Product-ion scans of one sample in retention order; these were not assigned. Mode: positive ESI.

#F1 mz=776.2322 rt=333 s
223.064: 15;
281.051: 33;
341.019: 30;
355.070: 84;
371.102: 86;
429.089: 49;
445.120: 51;
503.108: 33;
741.196: 33;
776.231: 100

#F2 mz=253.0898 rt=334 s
59.063: 36;
116.969: 74;
134.980: 6;
152.990: 3;
195.037: 100;
253.088: 12

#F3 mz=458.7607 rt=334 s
86.096: 5;
315.188: 3;
367.193: 100;
458.763: 32

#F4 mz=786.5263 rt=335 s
601.518: 100;
645.487: 21;
786.522: 57

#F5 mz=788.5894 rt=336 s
184.073: 18;
599.503: 39;
601.517: 8;
602.526: 10;
603.523: 48;
647.497: 13;
730.536: 100;
771.509: 4

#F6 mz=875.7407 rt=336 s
184.071: 100;
503.195: 20;
621.477: 15;
680.370: 34;
815.475: 42;
817.553: 75;
817.591: 25;
850.545: 34;
855.586: 64;
858.563: 51

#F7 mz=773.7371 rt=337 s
184.074: 47;
185.077: 19;
314.280: 20;
443.256: 21;
576.504: 30;
594.518: 22;
600.508: 14;
601.511: 62;
715.572: 100;
720.585: 17

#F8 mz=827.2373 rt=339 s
69.047: 10;
184.072: 9;
643.459: 29;
644.482: 11;
752.521: 12;
753.515: 13;
767.447: 20;
767.486: 8;
768.451: 9;
827.239: 100

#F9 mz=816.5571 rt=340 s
184.073: 13;
195.037: 5;
325.219: 4;
487.319: 8;
600.508: 5;
627.525: 6;
757.554: 6;
758.559: 38;
799.530: 5;
816.565: 100

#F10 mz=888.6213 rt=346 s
184.073: 11;
611.538: 24;
830.567: 100;
871.567: 7;
888.617: 16

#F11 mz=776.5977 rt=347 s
184.073: 69;
281.050: 14;
341.018: 15;
355.069: 45;
371.102: 30;
429.089: 13;
445.118: 20;
591.525: 19;
718.534: 100;
741.190: 9

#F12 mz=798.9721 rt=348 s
184.070: 6;
327.287: 9;
609.514: 8;
609.544: 4;
613.520: 100;
625.491: 4;
625.523: 8;
625.547: 5;
740.536: 4;
781.565: 5

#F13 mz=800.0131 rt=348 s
184.078: 25;
262.254: 5;
327.280: 6;
327.288: 9;
478.324: 7;
610.538: 17;
613.515: 6;
614.523: 100;
614.562: 21;
626.517: 17

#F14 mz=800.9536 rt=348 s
184.075: 14;
219.175: 100;
573.483: 8;
601.515: 5;
615.524: 36;
659.494: 6;
742.544: 13;
742.583: 7;
782.640: 5;
784.538: 26

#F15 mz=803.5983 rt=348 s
219.174: 100;
220.178: 74;
221.181: 18;
620.475: 9;
730.466: 3;
744.466: 9;
786.530: 31

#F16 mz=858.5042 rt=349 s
164.013: 2;
534.972: 5;
596.996: 3;
673.517: 5;
685.045: 3;
685.068: 4;
695.509: 5;
717.481: 21;
815.463: 14;
858.499: 100

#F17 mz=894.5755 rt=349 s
59.071: 2;
283.019: 2;
695.505: 60;
836.473: 7;
836.521: 41;
836.556: 3;
836.583: 8;
836.654: 4;
894.567: 100

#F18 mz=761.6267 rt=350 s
184.074: 29;
703.572: 100;
761.623: 12

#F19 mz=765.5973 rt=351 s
184.074: 100;
185.076: 16;
706.536: 10;
707.540: 84;
763.098: 3

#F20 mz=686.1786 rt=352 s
223.064: 10;
267.001: 12;
281.052: 15;
297.083: 8;
341.016: 5;
355.070: 100;
371.102: 79;
429.091: 15;
445.123: 8;
686.186: 86

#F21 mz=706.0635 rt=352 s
125.000: 3;
184.074: 100;
185.077: 26;
186.078: 12

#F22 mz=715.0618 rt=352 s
184.074: 22;
542.486: 7;
543.494: 5;
573.487: 100;
574.495: 5;
666.487: 7;
703.574: 23;
704.578: 12;
706.539: 33;
715.059: 5

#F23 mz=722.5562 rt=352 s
184.074: 13;
283.285: 2;
462.800: 3;
502.502: 8;
520.514: 7;
581.508: 2;
682.442: 3;
693.011: 6;
703.560: 1;
722.554: 100

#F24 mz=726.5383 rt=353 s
542.493: 15;
543.493: 61;
666.484: 15;
667.484: 100

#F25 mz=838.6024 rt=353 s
184.073: 12;
652.529: 3;
653.542: 15;
697.514: 65;
780.551: 100

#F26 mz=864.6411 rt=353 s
184.074: 12;
806.569: 100

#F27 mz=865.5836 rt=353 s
184.074: 12;
806.570: 8;
807.572: 100

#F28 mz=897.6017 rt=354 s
184.074: 18;
703.573: 100;
897.603: 19

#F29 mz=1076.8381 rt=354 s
184.073: 10;
704.600: 3;
706.534: 100;
707.542: 43;
1059.834: 3

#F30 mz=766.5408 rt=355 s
184.074: 15;
185.077: 4;
577.518: 100;
707.538: 18;
708.543: 74;
749.530: 8

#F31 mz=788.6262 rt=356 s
603.533: 79;
647.501: 100;
788.620: 5

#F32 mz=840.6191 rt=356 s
184.073: 16;
653.539: 6;
654.543: 5;
655.547: 16;
697.518: 6;
698.520: 13;
699.524: 98;
782.568: 100

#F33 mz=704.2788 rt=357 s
125.000: 4;
184.073: 100

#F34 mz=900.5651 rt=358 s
184.073: 12;
706.535: 100;
900.561: 34

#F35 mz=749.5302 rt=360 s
184.074: 31;
432.068: 3;
492.072: 5;
564.072: 4;
577.519: 100

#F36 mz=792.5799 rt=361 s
184.073: 18;
185.077: 4;
186.077: 2;
605.538: 2;
607.549: 3;
623.497: 2;
651.532: 5;
733.555: 6;
734.556: 32;
792.576: 100

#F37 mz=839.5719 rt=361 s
651.533: 10;
652.535: 9;
653.539: 11;
654.547: 58;
697.513: 8;
698.520: 100

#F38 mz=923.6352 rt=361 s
184.073: 15;
729.591: 100;
856.613: 5

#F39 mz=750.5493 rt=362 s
176.986: 1;
184.075: 6;
425.256: 2;
443.258: 15;
523.471: 2;
578.515: 8;
607.528: 4;
609.487: 17;
750.542: 100

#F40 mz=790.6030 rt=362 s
184.074: 21;
369.353: 5;
603.534: 5;
604.537: 8;
605.541: 34;
732.553: 100

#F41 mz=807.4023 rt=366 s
125.001: 7;
184.074: 100;
185.077: 20;
804.978: 6

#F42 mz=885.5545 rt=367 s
184.074: 4;
185.078: 4;
262.052: 11;
605.544: 1;
691.132: 3;
691.536: 2;
700.538: 10;
700.575: 2;
826.543: 3;
885.550: 100

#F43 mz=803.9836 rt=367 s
184.071: 16;
219.179: 38;
220.177: 29;
604.542: 100;
782.574: 79;
783.542: 30;
783.586: 84;
784.564: 20;
786.546: 40;
800.539: 40

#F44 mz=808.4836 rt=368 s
125.001: 4;
184.075: 100;
185.077: 30;
186.079: 10;
805.974: 4

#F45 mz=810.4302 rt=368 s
125.001: 5;
184.074: 100;
185.077: 42;
186.078: 28;
207.996: 5;
603.520: 5;
625.517: 21;
723.501: 4;
806.559: 12;
807.566: 9

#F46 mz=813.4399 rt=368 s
341.307: 10;
342.309: 6;
627.535: 24;
628.540: 100

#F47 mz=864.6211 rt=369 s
184.074: 10;
679.564: 3;
723.533: 17;
806.567: 100

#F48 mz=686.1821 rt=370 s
223.064: 16;
266.999: 10;
281.052: 27;
297.083: 13;
299.062: 7;
355.070: 100;
371.102: 70;
373.080: 8;
429.088: 16;
686.181: 64

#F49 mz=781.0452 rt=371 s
184.074: 97;
185.078: 19;
575.505: 31;
597.482: 96;
721.475: 100;
758.564: 19;
759.573: 33;
760.574: 34;
761.583: 15;
781.051: 17

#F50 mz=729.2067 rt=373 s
59.064: 26;
184.076: 53;
587.497: 90;
587.526: 8;
588.502: 19;
717.595: 3;
718.593: 23;
720.527: 6;
720.555: 25;
729.203: 100

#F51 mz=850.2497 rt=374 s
281.052: 24;
297.083: 11;
341.018: 26;
355.070: 100;
371.102: 84;
429.089: 46;
445.120: 52;
503.107: 16;
815.212: 35;
850.247: 95

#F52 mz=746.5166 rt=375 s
184.073: 72;
310.275: 18;
339.289: 100;
362.248: 11;
364.262: 32;
383.257: 70;
385.274: 30;
561.517: 9;
605.497: 24;
717.598: 8

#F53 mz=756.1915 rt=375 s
124.998: 10;
184.074: 100;
185.072: 8;
383.257: 6;
615.534: 21;
734.555: 49;
735.538: 4

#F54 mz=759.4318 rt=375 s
125.000: 5;
184.073: 100;
185.076: 19;
757.124: 5

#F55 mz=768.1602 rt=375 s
184.073: 32;
185.076: 5;
624.506: 12;
625.509: 10;
626.512: 71;
627.511: 3;
758.566: 72;
759.570: 100;
760.569: 50

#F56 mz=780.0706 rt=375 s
184.073: 88;
185.078: 14;
591.540: 11;
594.547: 7;
624.508: 13;
721.472: 8;
721.554: 59;
758.567: 65;
759.568: 100;
760.578: 35

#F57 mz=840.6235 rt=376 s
184.073: 12;
655.556: 4;
699.529: 5;
782.567: 100;
840.612: 19

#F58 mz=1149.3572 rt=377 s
184.072: 8;
623.502: 21;
624.512: 6;
732.555: 7;
758.568: 100;
759.556: 14;
764.521: 21;
780.528: 7;
781.543: 7;
782.558: 24

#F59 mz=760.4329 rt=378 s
125.000: 4;
184.074: 100;
185.076: 23;
186.079: 8

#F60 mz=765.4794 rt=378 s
623.504: 20;
624.506: 100

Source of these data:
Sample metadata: method: positive ion mode; run type: pooled QC
Data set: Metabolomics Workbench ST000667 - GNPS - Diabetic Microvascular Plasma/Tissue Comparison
